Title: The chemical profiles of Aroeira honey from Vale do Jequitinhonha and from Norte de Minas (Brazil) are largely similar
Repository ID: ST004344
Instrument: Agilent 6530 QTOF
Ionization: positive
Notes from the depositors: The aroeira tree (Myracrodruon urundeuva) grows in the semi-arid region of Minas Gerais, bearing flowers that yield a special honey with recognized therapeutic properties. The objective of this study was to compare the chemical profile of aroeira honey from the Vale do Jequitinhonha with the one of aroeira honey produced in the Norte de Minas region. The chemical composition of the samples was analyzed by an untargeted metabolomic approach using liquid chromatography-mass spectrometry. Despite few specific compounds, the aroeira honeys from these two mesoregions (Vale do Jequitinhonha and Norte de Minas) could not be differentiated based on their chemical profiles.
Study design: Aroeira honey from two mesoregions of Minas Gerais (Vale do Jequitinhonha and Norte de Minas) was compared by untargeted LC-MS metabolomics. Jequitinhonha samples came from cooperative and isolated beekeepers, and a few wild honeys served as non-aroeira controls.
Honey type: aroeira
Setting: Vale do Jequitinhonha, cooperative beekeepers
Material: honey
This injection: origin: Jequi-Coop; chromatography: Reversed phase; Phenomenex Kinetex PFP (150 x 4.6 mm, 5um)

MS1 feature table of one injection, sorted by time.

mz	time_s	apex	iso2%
137.059	697	1.4e3	-
375.192	697	1.3e3	-
152.016	697	1.2e3	-
195.099	697	1.2e3	-
257.126	698	3.0e3	-
641.334	698	2.0e3	-
478.171	698	1.5e3	-
325.114	698	1.3e3	-
229.142	698	2.4e3	-
244.941	698	1.8e3	-
322.105	698	1.1e3	-
133.099	699	1.3e3	-
271.114	699	1.3e3	-
122.132	699	1.1e3	-
133.049	699	9.8e2	-
381.083	699	9.8e2	-
190.085	699	2.2e3	-
349.089	699	1.8e3	-
181.052	699	1.7e3	-
133.927	699	1.6e3	-
269.099	699	1.5e3	-
111.086	699	1.0e3	-
283.082	699	9.8e2	-
227.124	700	3.9e3	-
195.090	700	2.1e3	-
352.100	700	1.5e3	-
116.974	700	1.3e3	-
239.088	700	1.3e3	-
159.080	700	1.2e3	-
223.129	700	4.1e3	-
537.251	700	4.0e3	-
217.079	700	1.4e3	-
245.078	700	1.2e3	-
412.177	700	1.2e3	-
532.296	700	1.1e3	-
217.102	700	1.1e3	-
110.104	700	1.0e3	-
128.143	700	1.0e3	-
291.192	700	9.8e2	-
330.168	700	9.8e2	-
201.122	701	2.0e3	-
109.074	701	1.5e3	-
307.112	701	1.4e3	-
337.117	701	3.6e3	-
261.101	701	2.9e3	-
151.111	701	1.1e3	-
170.995	701	1.1e3	-
149.113	701	1.0e3	-
209.112	702	1.3e3	-
277.133	702	3.2e3	-
129.101	702	1.9e3	-
538.255	702	1.1e3	-
446.170	702	9.7e2	-
406.216	703	3.1e3	-
318.123	703	2.4e3	-
243.120	703	2.1e3	-
414.201	703	1.7e3	-
450.212	703	1.6e3	-
432.190	703	1.6e3	-
319.125	703	1.2e3	-
137.963	703	1.2e3	-
373.181	703	3.9e3	-
280.151	703	1.5e3	-
395.200	703	1.3e3	-
263.117	703	1.2e3	-
193.156	703	1.1e3	-
162.112	703	1.0e3	-
357.203	704	2.3e3	-
348.120	704	1.8e3	-
273.170	704	1.6e3	-
261.132	704	1.1e3	-
353.099	704	1.1e3	-
261.042	704	1.0e3	-
410.150	704	3.3e3	-
441.799	705	1.7e3	-
204.887	705	9.8e2	-
243.153	705	2.2e3	-
369.061	705	2.1e3	-
331.172	705	1.7e3	-
130.065	705	1.6e3	-
477.822	705	1.3e3	-
185.120	705	1.3e3	-
323.138	706	1.6e3	-
136.075	706	1.4e3	-
158.059	706	1.4e3	-
348.126	706	1.6e3	-
193.069	706	1.4e3	-
150.127	706	1.3e3	-
221.115	706	1.0e3	-
344.147	707	1.1e3	-
351.137	707	1.1e3	-
163.073	707	1.0e3	-
379.108	707	3.0e3	-
194.973	707	2.0e3	-
142.121	707	1.6e3	-
289.150	707	1.3e3	-
275.123	707	1.2e3	-
427.097	707	1.2e3	-
108.054	707	1.1e3	-
175.023	708	2.8e3	-
232.028	708	2.4e3	-
368.092	708	2.0e3	-
235.057	708	1.7e3	-
251.021	708	1.5e3	-
402.086	708	1.4e3	-
194.991	708	1.3e3	-
685.361	708	1.2e3	-
384.075	708	1.1e3	-
361.218	708	1.1e3	-
292.198	708	1.1e3	-
117.989	708	9.8e2	-
309.128	708	4.1e3	-
237.006	708	4.1e3	-
232.025	708	3.4e3	-
363.119	708	3.3e3	-
107.048	708	3.0e3	-
291.194	708	2.9e3	-
288.977	708	2.7e3	-
469.152	708	2.6e3	-
359.021	708	1.9e3	-
123.043	708	1.8e3	-
248.959	708	1.4e3	-
325.114	708	1.3e3	-
306.100	708	1.3e3	-
371.064	708	1.3e3	-
167.106	708	1.0e3	-
207.050	708	1.0e3	-
262.237	709	3.4e3	-
237.108	709	3.4e3	-
329.171	709	2.4e3	-
211.087	709	2.2e3	-
233.070	709	1.8e3	-
221.028	709	1.8e3	-
365.031	709	1.8e3	-
244.940	709	1.7e3	-
105.042	709	1.5e3	-
455.176	709	1.4e3	-
151.112	709	1.3e3	-
377.173	709	1.2e3	-
281.040	709	1.2e3	-
453.176	709	1.2e3	-
175.115	709	1.2e3	-
362.098	709	1.0e3	-
442.173	709	1.0e3	-
147.981	709	9.9e2	-
321.121	709	2.8e3	-
289.099	709	2.5e3	-
348.086	709	1.9e3	-
270.115	709	1.8e3	-
136.111	709	1.6e3	-
121.098	709	1.5e3	-
305.068	709	1.3e3	-
382.148	709	1.2e3	-
359.136	709	1.1e3	-
104.106	709	9.9e2	-
193.159	709	9.8e2	-
111.043	710	2.9e3	-
153.129	710	1.7e3	-
210.121	710	1.6e3	-
265.022	710	1.6e3	-
197.117	710	1.4e3	-
335.143	710	1.3e3	-
137.097	710	1.1e3	-
355.174	710	9.9e2	-
181.121	710	3.1e3	-
246.205	710	3.1e3	-
316.117	710	2.6e3	-
369.152	710	1.7e3	-
210.148	710	1.4e3	-
135.115	710	1.4e3	-
133.101	710	1.3e3	-
425.167	710	1.3e3	-
269.066	710	1.1e3	-
441.299	710	9.9e2	-
425.220	710	9.7e2	-
243.154	711	2.3e3	-
315.108	711	2.2e3	-
163.111	711	2.0e3	-
185.116	711	1.4e3	-
263.121	711	1.6e3	-
282.112	711	1.4e3	-
114.091	711	1.4e3	-
349.185	711	1.3e3	-
363.112	711	1.3e3	-
149.094	711	1.2e3	-
223.063	711	1.1e3	-
264.102	712	3.2e3	-
110.068	712	1.9e3	-
209.049	712	1.5e3	-
299.088	712	1.4e3	-
265.101	712	1.4e3	-
312.123	712	1.2e3	-
234.146	712	1.2e3	-
233.078	712	1.2e3	-
154.061	712	1.1e3	-
148.111	712	4.2e3	-
454.203	712	1.4e3	-
334.152	712	1.4e3	-
336.107	712	1.3e3	-
269.100	712	1.2e3	-
353.149	712	1.2e3	-
428.229	713	2.9e3	-
263.117	713	1.8e3	-
412.173	713	1.6e3	-
297.028	713	1.3e3	-
303.146	713	1.3e3	-
233.073	713	1.2e3	-
136.020	713	1.1e3	-
158.153	713	3.5e3	-
253.138	713	3.5e3	-
581.277	713	2.9e3	-
118.917	713	2.6e3	-
275.117	713	1.5e3	-
391.283	713	1.5e3	-
116.974	713	1.4e3	-
270.150	713	1.3e3	-
365.147	713	1.0e3	-
363.105	714	1.5e3	-
381.077	714	1.4e3	-
304.134	714	1.3e3	-
151.074	714	1.2e3	-
149.112	714	1.1e3	-
421.072	714	1.1e3	-
204.888	714	1.0e3	-
165.089	714	1.0e3	-
213.147	714	3.0e3	-
365.110	714	2.5e3	-
348.122	714	2.1e3	-
228.101	714	2.0e3	-
223.093	714	1.3e3	-
153.133	714	1.3e3	-
405.104	714	1.3e3	-
137.094	714	1.2e3	-
221.116	714	1.2e3	-
116.930	714	9.9e2	-
213.043	714	9.8e2	-
303.144	715	2.0e3	-
279.062	715	1.9e3	-
352.097	715	1.7e3	-
186.148	715	1.3e3	-
427.143	715	1.1e3	-
162.111	715	1.1e3	-
127.073	715	1.0e3	-
254.144	715	9.9e2	-
441.804	715	1.1e3	-
274.082	715	1.1e3	-
255.170	715	1.0e3	-
337.118	716	2.0e3	-
294.127	716	1.7e3	-
136.075	716	1.5e3	-
201.016	716	1.4e3	-
349.127	716	1.1e3	-
307.109	716	1.0e3	-
185.112	716	1.0e3	-
311.136	716	1.0e3	-
249.108	716	2.9e3	-
331.111	716	2.1e3	-
441.175	716	1.5e3	-
245.075	716	1.4e3	-
209.045	716	1.1e3	-
261.042	716	1.0e3	-
455.182	717	2.5e3	-
449.789	717	1.8e3	-
133.048	717	1.5e3	-
349.110	717	1.4e3	-
111.086	717	1.2e3	-
207.102	717	1.0e3	-
325.269	717	1.0e3	-
265.142	717	2.7e3	-
405.247	717	2.6e3	-
151.111	717	1.4e3	-
446.796	717	1.3e3	-
133.083	717	1.1e3	-
146.060	717	1.0e3	-
124.990	717	1.0e3	-
315.151	718	4.1e3	-
349.089	718	1.4e3	-
368.066	718	1.3e3	-
165.053	718	1.1e3	-
396.178	718	1.1e3	-
120.044	718	1.1e3	-
179.143	718	9.9e2	-
130.064	718	1.7e3	-
163.073	718	1.6e3	-
281.174	718	1.2e3	-
245.105	718	1.2e3	-
241.943	719	2.2e3	-
244.941	719	2.0e3	-
331.104	719	1.6e3	-
267.157	719	1.2e3	-
119.085	719	1.1e3	-
339.135	719	1.1e3	-
209.079	719	1.0e3	-
271.120	719	1.0e3	-
297.110	719	4.1e3	-
121.028	719	3.4e3	-
220.110	719	3.1e3	-
397.138	719	2.0e3	-
217.105	719	1.4e3	-
359.084	719	1.3e3	-
194.118	719	1.2e3	-
349.185	719	1.1e3	-
167.034	719	1.0e3	-
346.119	719	1.0e3	-
943.991	719	9.8e2	-
257.118	720	3.2e3	-
313.124	720	2.8e3	-
176.985	720	2.5e3	-
159.082	720	2.1e3	-
143.060	720	1.5e3	-
241.089	720	1.5e3	-
150.125	720	1.3e3	-
431.195	720	1.2e3	-
148.037	720	1.1e3	-
221.114	720	1.1e3	-
110.071	720	1.1e3	-
363.169	720	1.1e3	-
170.995	720	1.0e3	-
341.148	720	9.9e2	-
216.977	720	9.8e2	-
335.137	720	3.5e3	-
450.243	720	2.6e3	-
376.200	720	1.8e3	-
428.160	720	1.5e3	-
273.131	720	1.4e3	-
281.041	720	1.2e3	-
239.090	720	1.2e3	-
153.128	720	9.6e2	-
353.243	721	2.3e3	-
200.107	721	1.2e3	-
383.156	721	9.8e2	-
367.065	721	4.1e3	-
367.163	721	3.1e3	-
297.239	721	2.0e3	-
367.127	721	1.7e3	-
111.089	721	1.4e3	-
163.117	721	1.2e3	-
377.179	721	1.0e3	-
223.131	722	1.4e3	-
399.095	722	1.4e3	-
158.189	722	1.2e3	-
198.149	723	1.7e3	-
182.985	724	2.0e3	-
184.986	724	1.6e3	-
101.968	724	1.3e3	-
223.099	724	1.2e3	-
126.967	724	1.6e3	-
126.970	725	2.6e3	-
171.101	725	2.4e3	-
299.090	725	2.1e3	-
195.100	725	1.7e3	-
140.962	725	1.6e3	-
158.004	725	1.3e3	-
216.160	725	1.2e3	-
141.090	725	1.2e3	-
103.075	725	1.1e3	-
137.965	725	1.0e3	-
151.036	726	2.7e3	-
143.959	726	2.7e3	-
160.077	726	2.4e3	-
185.042	726	2.0e3	-
138.090	726	1.9e3	-
115.959	726	1.6e3	-
129.103	726	1.2e3	-
145.954	726	1.0e3	-
137.061	726	1.0e3	-
375.201	726	1.3e3	-
205.085	727	1.8e3	-
139.964	727	1.5e3	-
137.132	727	1.2e3	-
225.113	727	1.1e3	-
324.144	727	1.1e3	-
155.106	727	1.1e3	-
123.099	727	1.5e3	-
365.112	727	1.2e3	-
291.121	727	9.7e2	-
113.963	728	2.3e3	-
115.930	728	1.2e3	-
